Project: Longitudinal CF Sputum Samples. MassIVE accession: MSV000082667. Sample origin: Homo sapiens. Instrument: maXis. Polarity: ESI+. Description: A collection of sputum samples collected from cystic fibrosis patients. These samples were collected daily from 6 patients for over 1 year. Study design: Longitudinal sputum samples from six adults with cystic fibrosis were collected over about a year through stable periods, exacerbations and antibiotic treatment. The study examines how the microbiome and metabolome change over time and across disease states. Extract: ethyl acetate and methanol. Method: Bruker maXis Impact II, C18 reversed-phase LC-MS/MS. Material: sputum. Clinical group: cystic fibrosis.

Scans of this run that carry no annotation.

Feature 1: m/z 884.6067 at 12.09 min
884.6061, 10000
184.0741, 952
881.7021, 131
882.7359, 120
185.0753, 112

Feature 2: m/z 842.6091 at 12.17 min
184.0726, 10000
785.5475, 1555
783.5321, 1208
146.9845, 1110
839.6300, 654
185.0737, 646
641.5816, 539
786.5489, 536
787.5573, 486
840.6417, 477
782.5154, 391
656.5751, 311
396.1970, 305
186.0684, 302

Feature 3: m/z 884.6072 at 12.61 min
884.6058, 10000
184.0723, 2822
881.7227, 317
880.7048, 209
882.5955, 177
99.0812, 165
185.0747, 165
268.1373, 155
421.2483, 155
882.5051, 152
601.5143, 148
181.1593, 143
683.4396, 142
760.5503, 142
348.0959, 137
425.2909, 137
827.5742, 134
546.5484, 130
263.1209, 127
741.6104, 123
164.9876, 121
814.5789, 121
825.5312, 121
356.1667, 117
880.7579, 117
221.1481, 115
237.1386, 115
608.4534, 114
627.5339, 114
124.9342, 113
397.1735, 113
558.5364, 111
218.1568, 110
235.1342, 110
329.1119, 110
581.4770, 107

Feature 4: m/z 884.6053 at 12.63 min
884.6027, 10000
184.0728, 2452
880.7079, 378
185.0723, 288
181.0917, 217
256.2589, 192
881.7092, 187
277.1796, 176
127.0028, 173
305.9877, 168
399.1931, 152
463.2780, 151
197.0743, 149
342.3142, 149
365.2121, 149
462.3029, 149
142.1655, 145
139.0750, 144
367.2793, 144
825.5661, 144
543.5210, 140
720.5885, 140
282.2721, 139
816.5983, 128
339.1889, 127
468.2642, 127
239.1239, 125
177.1238, 120
283.0367, 120
828.5868, 116
259.2049, 111
680.5717, 111
829.6399, 110
555.2656, 108
335.2629, 106
393.2361, 103

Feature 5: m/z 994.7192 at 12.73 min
994.7165, 10000
792.5798, 1129
457.1992, 912
992.7003, 840
445.1174, 817
137.0948, 737
455.2289, 696
580.3912, 640
535.5316, 609
743.5901, 609
269.1006, 576
326.1603, 576
517.3126, 569
372.1070, 560
717.4639, 552
546.4022, 536
866.6655, 536
267.1122, 529
355.0641, 512
429.0873, 512
754.5755, 504
375.2610, 497
741.5696, 488
763.5583, 480
603.4623, 472
810.5867, 472
180.1261, 464

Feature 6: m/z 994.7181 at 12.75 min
994.7186, 10000
355.0680, 1266
455.2195, 877
249.1146, 699
768.5938, 691
235.1689, 668
796.6349, 660
279.1932, 652
327.1478, 629
267.1211, 621
793.5817, 613
648.6125, 605
459.2215, 598
453.2124, 575
705.4757, 575
535.3569, 559
456.2372, 551
668.6349, 528
978.7423, 528
695.4583, 520
698.5288, 512
754.5773, 512
588.5322, 489
209.1194, 481
397.1753, 474
457.2240, 474
520.4431, 458
742.5670, 450

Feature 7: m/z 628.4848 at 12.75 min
560.4979, 10000
561.5068, 1444
323.1416, 1047
151.1474, 907
123.0410, 851
125.1337, 844
309.1659, 746
233.1163, 698
137.0513, 684
557.3308, 670
181.0873, 635
339.1437, 628
562.4916, 628
492.1849, 621
267.1318, 586
341.1593, 586
219.1364, 565
513.3602, 558
110.1026, 537
223.0899, 530
267.2506, 530
277.1762, 523
329.1265, 523
323.1930, 516
267.2862, 482
353.2321, 475
377.1841, 475
498.2769, 461
239.0586, 446
179.0802, 433
267.0998, 426
296.0830, 426
410.2624, 426
97.0639, 419
381.2294, 419
439.2586, 412

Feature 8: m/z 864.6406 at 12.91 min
540.5327, 10000
520.5048, 7002
264.2686, 6123
522.5240, 6030
184.0733, 4963
541.5320, 3203
521.5095, 2261
523.5311, 2064
846.6232, 1586
282.2769, 1420
284.2986, 1288
524.5237, 1234
862.6362, 1229
265.2675, 936
490.5037, 819
844.6168, 766
335.1815, 702
845.6133, 702
201.1612, 660
252.2743, 660
678.5877, 601
502.5050, 558
808.5791, 548
504.5105, 543
715.7224, 543
115.0770, 537
284.3517, 511
684.5758, 505
522.4362, 473
797.6231, 463
805.5823, 463
860.6403, 463
146.9829, 457
850.8867, 452
587.5280, 447
302.3055, 436

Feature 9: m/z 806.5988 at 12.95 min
184.0726, 10000
146.9815, 1257
749.5085, 1015
625.5168, 1008
751.5216, 757
185.0766, 667
361.2742, 446
745.4779, 400
627.5327, 365
626.5176, 343
621.4908, 310

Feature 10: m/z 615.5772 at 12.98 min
615.5783, 10000
613.5353, 1368
613.5697, 1061
127.0743, 991
339.1366, 965
97.0626, 956
329.1959, 930
295.1459, 921
313.1625, 921
291.2300, 886
181.0847, 877
195.0992, 877
253.1104, 851
183.0613, 833
197.0734, 807
443.3373, 772
259.1114, 763
325.1562, 763
613.3693, 763
613.3332, 754
294.1375, 746
325.3081, 737
311.1416, 719
445.3683, 702
191.9397, 693
485.2460, 693
351.1720, 684
118.0854, 649
266.1807, 640
211.0937, 632
277.1081, 632
239.0880, 605
347.2922, 605
553.4985, 605
138.0634, 597
587.3828, 597

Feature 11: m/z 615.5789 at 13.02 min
615.5798, 10000
179.1071, 1041
334.2523, 892
255.1236, 843
555.3948, 810
239.1202, 777
209.0788, 760
329.1594, 728
139.0683, 719
417.1658, 719
194.0737, 694
469.3291, 694
305.1693, 677
333.1967, 677
311.1481, 661
238.1486, 653
203.0266, 637
359.2150, 637
526.2834, 628
556.3895, 612
366.2496, 595
116.0586, 579
205.8440, 562
137.0514, 537
150.0246, 521
307.3147, 496
319.2556, 479
571.3852, 479

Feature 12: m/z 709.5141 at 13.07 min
184.0731, 10000
551.3281, 2111
663.4531, 2108
607.3874, 2006
495.2657, 1054
185.0780, 929
608.3889, 864
552.3254, 707
664.4553, 702
706.5362, 576
609.3978, 497
496.2719, 465

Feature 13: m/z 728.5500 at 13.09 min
685.4343, 10000
184.0724, 6821
686.4392, 5210
339.2865, 3035
337.2735, 1549
146.9821, 1031
545.4532, 832
687.4389, 779
666.4790, 751
363.2865, 750
392.2913, 612
338.2733, 548
542.4879, 506
364.2632, 501
340.2916, 415
585.5224, 406
523.4694, 369
164.0064, 354
264.2677, 330
95.0869, 327
669.4392, 327
587.5483, 317
390.2831, 309
85.1018, 301

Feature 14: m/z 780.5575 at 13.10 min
184.0727, 10000
146.9803, 2184
780.5559, 1488
597.4872, 1186
723.4854, 952
122.0971, 910
721.4764, 875
389.3003, 837
361.2728, 806
599.4999, 728
663.4514, 705
387.2863, 685
607.3967, 573
579.5322, 502
203.1766, 434
600.5080, 428
575.4976, 414
598.4833, 395
725.5078, 392
388.2900, 359
577.5262, 352
778.5678, 350
418.3033, 316
722.4788, 311

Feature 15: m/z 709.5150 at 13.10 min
184.0729, 10000
607.3864, 3284
663.4531, 2825
551.3275, 2622
495.2644, 1794
185.0744, 1384
608.3922, 1060
706.5334, 871
664.4581, 821
552.3306, 716
496.2689, 494
497.2617, 388
707.5414, 345
665.4618, 320

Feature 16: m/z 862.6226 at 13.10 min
540.5363, 10000
520.5048, 8325
184.0753, 8013
522.5275, 7915
264.2654, 4741
502.4940, 3525
844.6267, 2976
541.5341, 2561
265.2727, 2488
523.5294, 2222
521.5123, 1938
146.9808, 1747
792.5804, 1716
862.6266, 1438
793.5885, 1420
200.1681, 1272
801.5207, 1254
282.2797, 1198
860.6245, 1086
185.0762, 1074
603.5255, 1000
845.6252, 864
266.2687, 809
539.5226, 790
734.5195, 784
241.0941, 771
302.3076, 771
678.5386, 753
200.2436, 722
676.5267, 698
677.5361, 679
859.5967, 673
794.5893, 667
303.3017, 636
119.0823, 611
503.4958, 599

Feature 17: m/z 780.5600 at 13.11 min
184.0721, 10000
146.9813, 1508
780.5578, 1177
599.5010, 850
723.4982, 842
597.4860, 811
387.2899, 671
721.4715, 614
122.0957, 480
577.5156, 467
361.2687, 460
389.3062, 455
722.4769, 453
725.5132, 401
663.4511, 361
664.4644, 358
388.2953, 351
607.3990, 350
575.4962, 343
185.0787, 331
390.3044, 323
721.5173, 315
601.5114, 311

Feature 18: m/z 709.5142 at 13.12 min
184.0724, 10000
551.3287, 1807
607.3868, 1805
663.4498, 1597
495.2656, 993
185.0750, 881
608.3911, 811
664.4584, 787
552.3339, 742
706.5408, 362
553.3337, 356

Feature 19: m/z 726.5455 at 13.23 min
184.0728, 10000
146.9816, 9678
542.4874, 9292
361.2715, 9116
337.2724, 8804
666.4825, 8525
339.2902, 7100
585.5242, 3987
543.4898, 3767
669.4574, 3689
667.4909, 3647
545.4542, 3464
540.4677, 3381
364.2614, 3140
362.2780, 2874
363.2873, 2859
724.5223, 2664
587.5367, 2006
523.4697, 1946
279.2671, 1855
390.2737, 1722
185.0757, 1698
681.4784, 1665
726.5531, 1665
541.4762, 1589
668.4854, 1567
664.4695, 1510
685.4274, 1462
164.0073, 1344
135.1179, 1332
86.0941, 1305
682.4830, 1290
95.0827, 1172
670.4443, 1157
203.1785, 1124
583.5012, 1112

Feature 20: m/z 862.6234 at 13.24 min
184.0729, 10000
520.5060, 8164
264.2677, 6685
521.5129, 3647
522.5178, 2805
540.5317, 2634
265.2707, 2229
603.5408, 1848
792.5865, 1812
733.5154, 1542
793.5776, 1460
502.5040, 1420
862.6147, 1300
844.5988, 1281
860.6174, 1202
845.6140, 1198
282.2768, 1104
286.0003, 834
146.9843, 830
283.0151, 806
541.5334, 798
605.5418, 777
666.4908, 777
256.2590, 769
207.9954, 753
503.5003, 663
252.2686, 659
523.5322, 646
676.5337, 642
801.5438, 626
504.5107, 618
185.0782, 593
655.5627, 589
604.5262, 569
802.5544, 552
273.9947, 544

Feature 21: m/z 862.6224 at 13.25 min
520.5066, 10000
264.2682, 7852
184.0717, 7729
522.5198, 2571
540.5325, 2471
521.5070, 2440
844.6174, 1761
601.5189, 1327
502.4962, 1321
862.6222, 1317
604.5258, 1283
265.2757, 1208
603.5260, 1205
860.6146, 1147
523.5223, 1008
541.5374, 927
185.0746, 883
845.6140, 801
792.5792, 740
490.3597, 730
605.5430, 726
859.5853, 716
679.5603, 706
282.2790, 662
478.3303, 641
796.5211, 591
503.4986, 557
252.2623, 543
846.6199, 533
504.3490, 519
504.5068, 502
682.5583, 468
677.5482, 455
678.6252, 451
302.2984, 441
676.5381, 435

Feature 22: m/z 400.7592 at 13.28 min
184.0728, 10000
215.0214, 771
185.0770, 746
312.0335, 706
258.0026, 692
174.9876, 609
292.1219, 598
280.0141, 562
132.9847, 555
357.1956, 555
183.0278, 551
181.0559, 533
256.0045, 530
236.0415, 512
235.0744, 486
341.6957, 479
237.1109, 440
335.1623, 440
278.0862, 414
390.2252, 407
172.9866, 404
204.0346, 404
133.1010, 400
203.0564, 396
179.1080, 393
246.9565, 393
272.0233, 385
105.1140, 382
169.0220, 382
331.1339, 382
324.2169, 378
86.0994, 375
243.0520, 375
189.0021, 371
239.0559, 371
240.0765, 371

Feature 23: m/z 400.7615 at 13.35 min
184.0722, 10000
335.1644, 7529
256.0008, 5044
333.1501, 3584
312.0262, 2378
353.1721, 2271
336.1722, 2047
86.0944, 2019
355.1883, 1882
351.1631, 1832
257.0065, 1666
337.1883, 1537
252.9534, 1509
274.0098, 1487
352.1771, 1479
370.2415, 1307
379.2467, 1293
107.0852, 1207
185.0768, 1149
191.0000, 1149
165.0212, 1113
195.0671, 1078
251.1196, 1071
139.1140, 1056
301.1435, 1049
95.0872, 1042
232.9469, 991
199.0197, 963
356.1877, 941
244.0955, 927
227.0448, 898
334.1755, 891
372.3852, 891
229.0466, 876
108.9556, 869
237.9885, 840

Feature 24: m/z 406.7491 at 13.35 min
335.1646, 10000
184.0719, 4893
333.1500, 3699
264.2686, 3269
347.1844, 2852
365.1971, 2524
327.1638, 2373
163.0134, 2351
353.1725, 1962
124.9996, 1680
329.1785, 1652
336.1694, 1578
334.1551, 1409
181.0236, 1320
171.0319, 1161
237.0521, 998
337.1796, 998
86.0924, 964
105.0702, 953
191.0278, 953
311.1662, 953
252.9510, 941
363.2003, 941
237.9943, 913
348.1526, 857
312.1691, 834
240.0959, 733
189.0395, 710
355.1874, 699
253.9481, 676
338.1838, 665
224.0487, 660
189.0067, 648
264.9014, 648
351.1627, 648
277.1391, 637

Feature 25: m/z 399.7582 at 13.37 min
335.1662, 10000
184.0742, 7817
256.0023, 6582
355.1894, 4194
333.1531, 2791
312.0287, 2529
351.1617, 2395
274.0131, 2218
337.2060, 2202
370.2436, 1689
379.2420, 1647
257.0041, 1638
110.0991, 1555
226.9371, 1512
149.1307, 1370
211.0758, 1294
237.9949, 1261
370.7571, 1261
264.2618, 1202
343.1876, 1160
319.1945, 1143
147.1145, 1118
294.1503, 1093
327.1621, 1068
258.0047, 1059
356.1887, 1050
266.0743, 1025
361.2372, 1017
109.1001, 992
248.2489, 958
295.1140, 958
368.6798, 950
214.9362, 933
265.0904, 933
331.2191, 933
251.9672, 924

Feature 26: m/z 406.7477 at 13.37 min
335.1649, 10000
184.0718, 2595
336.1652, 1927
353.1757, 1912
163.0174, 1908
264.2669, 1503
347.1845, 1252
329.1746, 1228
309.1440, 1144
338.2087, 1033
321.2231, 989
213.9538, 986
351.1690, 974
331.1451, 867
255.0629, 839
355.1860, 811
333.1523, 807
327.1543, 791
337.1956, 771
312.0302, 747
256.0050, 712
104.1099, 663
124.9980, 652
327.1317, 648
95.0857, 644
183.0404, 616
189.0267, 552
277.1367, 544
339.2322, 544
217.0376, 533
191.0183, 521
334.1515, 513
195.0678, 509
349.1592, 509
81.0936, 477
346.3278, 477

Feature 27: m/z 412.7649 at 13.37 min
335.1651, 10000
184.0722, 5435
312.0313, 2820
355.1888, 2380
333.1420, 2203
337.2019, 2156
252.9491, 1963
256.0024, 1940
353.1773, 1731
359.1603, 1594
305.2219, 1538
357.2295, 1482
226.9371, 1322
239.0607, 1250
190.9613, 1234
201.0203, 1234
319.1959, 1218
338.1792, 1202
307.2958, 1162
336.1662, 1162
281.1038, 1106
105.0329, 1082
157.0169, 1082
327.1609, 1074
360.1653, 1025
334.1517, 994
339.2283, 945
328.1619, 938
237.9732, 930
248.1257, 914
354.1894, 914
200.0145, 905
337.1696, 905
115.9745, 881
340.2048, 873
107.0949, 850

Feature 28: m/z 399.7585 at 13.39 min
337.2021, 10000
256.0028, 8984
335.1660, 7036
184.0743, 6982
331.2146, 4648
312.0301, 3928
355.2032, 3184
353.1743, 2881
319.1936, 2764
163.0140, 2213
336.1695, 2213
333.1456, 1954
124.9997, 1844
237.9917, 1650
339.2146, 1637
264.2671, 1631
371.2592, 1547
340.2193, 1443
151.0182, 1359
370.2317, 1346
181.0238, 1256
256.9995, 1256
104.1076, 1249
86.0950, 1210
214.9478, 1191
149.1337, 1139
274.0103, 1139
270.9675, 1113
329.2010, 1100
329.1769, 1049
213.9533, 1016
338.2043, 1010
332.2193, 990
311.1725, 984
258.0416, 977
354.1792, 932

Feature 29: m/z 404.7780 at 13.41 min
337.2042, 10000
335.1657, 5449
339.2171, 3508
319.1917, 3079
333.1503, 2666
338.2046, 2435
343.1928, 2052
184.0718, 2034
355.2092, 1486
357.2364, 1456
353.1718, 1415
320.1959, 1315
104.1095, 1292
95.0843, 1250
336.1680, 1250
264.2712, 1168
325.1574, 1115
331.2144, 1073
404.7825, 1073
361.2025, 973
210.9696, 931
181.0219, 926
283.2604, 908
110.9543, 861
86.0992, 843
331.1563, 814
356.2236, 814
347.2140, 760
125.0016, 749
365.1978, 743
162.9526, 737
198.9681, 731
295.1925, 720
340.2481, 707
297.6859, 690
164.0150, 684

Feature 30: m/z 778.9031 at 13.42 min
184.0718, 10000
633.3527, 6030
775.6367, 4468
633.8550, 4006
361.2770, 3735
387.2887, 2527
634.3589, 2493
389.3009, 2444
385.2729, 2235
776.6437, 2134
639.5637, 1970
392.2877, 1567
637.5472, 1541
390.2787, 1385
418.3066, 1098
641.5842, 1089
388.2860, 1058
264.2699, 1045
591.5883, 961
638.5507, 943
520.5060, 939
484.2776, 934
776.5458, 837
695.1914, 810
561.5136, 775
521.5036, 757
721.4667, 699
537.2501, 682
386.2759, 673
362.2841, 664
636.5331, 664
605.5482, 660
770.4019, 660
199.1791, 651
363.2972, 642
769.8995, 629

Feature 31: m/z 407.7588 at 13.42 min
335.1642, 10000
337.2051, 8184
184.0717, 5469
181.0258, 3276
347.1842, 3040
339.2214, 2964
125.0012, 2874
327.1589, 2703
357.2292, 2646
355.1870, 2588
343.1886, 2261
331.2133, 2211
104.1078, 2179
353.1760, 2080
312.0288, 1925
256.0013, 1868
320.1956, 1786
95.0827, 1729
313.2059, 1711
333.1483, 1654
348.1888, 1532
109.1004, 1508
334.1606, 1458
338.2049, 1409
379.2513, 1360
163.0154, 1351
257.0044, 1318
190.9596, 1302
264.2679, 1285
319.1949, 1254
405.2648, 1229
356.2045, 1163
86.1043, 1138
243.0755, 1130
329.1669, 1122
381.1462, 1089

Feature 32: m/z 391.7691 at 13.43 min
337.2038, 10000
319.1946, 5591
216.9792, 4688
198.9713, 3411
339.2218, 2900
331.2170, 2129
371.2619, 1958
258.0291, 1852
361.2461, 1852
335.1702, 1592
362.2624, 1567
162.9497, 1487
338.2103, 1405
163.0141, 1283
380.2705, 1267
264.2651, 1259
355.2101, 1251
361.7477, 1218
146.9688, 1178
184.0723, 1178
311.1843, 1154
321.2160, 1154
239.9744, 1113
329.1976, 1113
357.2282, 1113
363.2710, 1056
228.9793, 1016
154.9420, 975
343.2104, 967
309.1457, 950
241.0996, 934
104.1056, 918
274.9951, 910
329.1744, 901
340.2228, 901
303.1777, 861

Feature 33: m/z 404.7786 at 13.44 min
337.2051, 10000
335.1670, 8535
319.1922, 4253
339.2187, 3923
357.2300, 2703
343.1934, 2603
353.1745, 2393
104.1070, 2231
361.2062, 2162
184.0736, 1993
336.1691, 1881
344.1954, 1874
351.1505, 1719
313.2031, 1558
355.2127, 1481
321.2199, 1411
333.1559, 1305
347.1903, 1249
124.9993, 1144
181.0271, 1123
355.3237, 1109
190.9619, 1046
331.2220, 975
329.1711, 955
355.1823, 933
252.9533, 856
283.1360, 856
327.1561, 856
95.0832, 835
258.0438, 828
264.2661, 828
225.9929, 814
337.2668, 807
246.9883, 786
250.9614, 786
107.0864, 772

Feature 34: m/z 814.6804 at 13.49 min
184.0739, 10000
366.1382, 1281
814.6783, 934
274.0915, 891
629.5474, 667
185.0733, 474
811.4445, 458
204.0887, 438
657.2227, 392
627.5328, 389
186.0764, 370
812.6001, 356
243.1327, 347
628.5398, 340
811.5755, 332

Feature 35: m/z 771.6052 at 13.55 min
184.0723, 10000
771.6074, 2008
185.0774, 1600
769.6157, 836
767.4193, 804
628.5334, 789
682.3537, 608
605.5475, 526
647.6595, 522
668.9807, 510
666.7355, 506
627.5191, 498
603.1464, 494
629.5521, 490
120.0765, 471
732.0151, 455
702.6342, 447
568.7978, 443
756.2111, 432
641.5471, 416
624.2547, 412
505.2803, 404
769.1140, 404
670.6813, 400
763.1115, 400
258.1426, 396
681.0801, 396
440.2409, 392
176.0894, 388
473.2641, 388
592.8933, 388
725.3846, 385
769.4080, 385
665.3618, 381
672.4011, 381
204.0851, 377

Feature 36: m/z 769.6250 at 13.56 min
184.0721, 10000
766.1701, 2072
627.5327, 2014
185.0768, 2007
120.0801, 1166
766.6657, 1122
654.7366, 1079
766.5693, 1079
726.1301, 1058
716.9690, 1022
628.5322, 993
653.3779, 986
699.7040, 914
767.5290, 885
673.1318, 878
764.1210, 842
216.1426, 834
695.3691, 820
221.0035, 806
507.3894, 792
681.5348, 784
698.8032, 784
609.2786, 777
471.2431, 770
186.0763, 762
502.7827, 756
604.3736, 726
242.1546, 712
247.1035, 712
207.1186, 698
618.3401, 698
722.5995, 698
738.0870, 698
742.8669, 698
102.0711, 691
237.1393, 691

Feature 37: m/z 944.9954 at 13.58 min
944.9894, 10000
359.1679, 8320
366.1387, 5347
700.4750, 3203
86.0918, 2880
629.5497, 2858
763.9340, 2580
416.9816, 2535
901.0237, 2489
187.1018, 2444
528.1806, 2444
841.0235, 2420
273.0031, 2374
496.1637, 2350
736.9790, 2326
890.8803, 2326
686.3490, 2281
118.0886, 2166
942.4849, 2143
716.2255, 2097
812.2631, 2097
938.0153, 2097
274.0818, 2074
282.1560, 2005
361.1584, 1981
566.2636, 1981
580.3649, 1959
733.8882, 1959
930.5214, 1959
750.6444, 1913
888.0227, 1913
924.2534, 1889
271.1334, 1866
211.1494, 1844
442.8434, 1797
900.5591, 1797

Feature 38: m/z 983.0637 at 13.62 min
922.0190, 10000
923.0193, 2524
882.0895, 1302
719.3948, 1079
841.1245, 1079
534.2636, 981
742.0083, 972
874.7798, 928
953.0320, 928
760.7671, 892
799.5142, 883
518.8130, 829
812.1241, 812
925.4641, 803
820.2823, 785
597.8405, 740
203.1004, 731
314.0973, 731
757.7230, 731
835.3790, 731
637.7876, 723
934.5317, 714
284.1899, 634
840.1279, 634
847.9511, 634
792.6788, 624
235.1340, 616
751.3708, 616
888.7077, 607
628.5247, 589
352.0484, 580
849.0797, 580
608.9612, 553
822.2179, 553
278.9060, 535
779.0126, 535

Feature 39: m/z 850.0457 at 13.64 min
808.0004, 10000
184.0716, 1559
656.3323, 1442
809.0165, 1387
397.1995, 1206
729.1239, 1169
135.0004, 1160
185.1609, 1151
306.1573, 1106
401.7331, 1097
351.1730, 1016
251.1306, 997
641.9041, 961
198.0728, 943
369.1843, 916
696.2047, 889
273.1691, 880
406.1989, 843
660.8100, 834
702.7977, 816
214.1179, 798
605.5424, 798
785.4918, 798
492.8029, 789
615.4934, 779
423.2534, 753
584.7846, 753
120.0833, 743
339.1462, 725
611.3607, 725
494.2684, 707
577.5191, 707
503.2884, 698
246.0294, 689
666.6528, 689
547.1824, 680
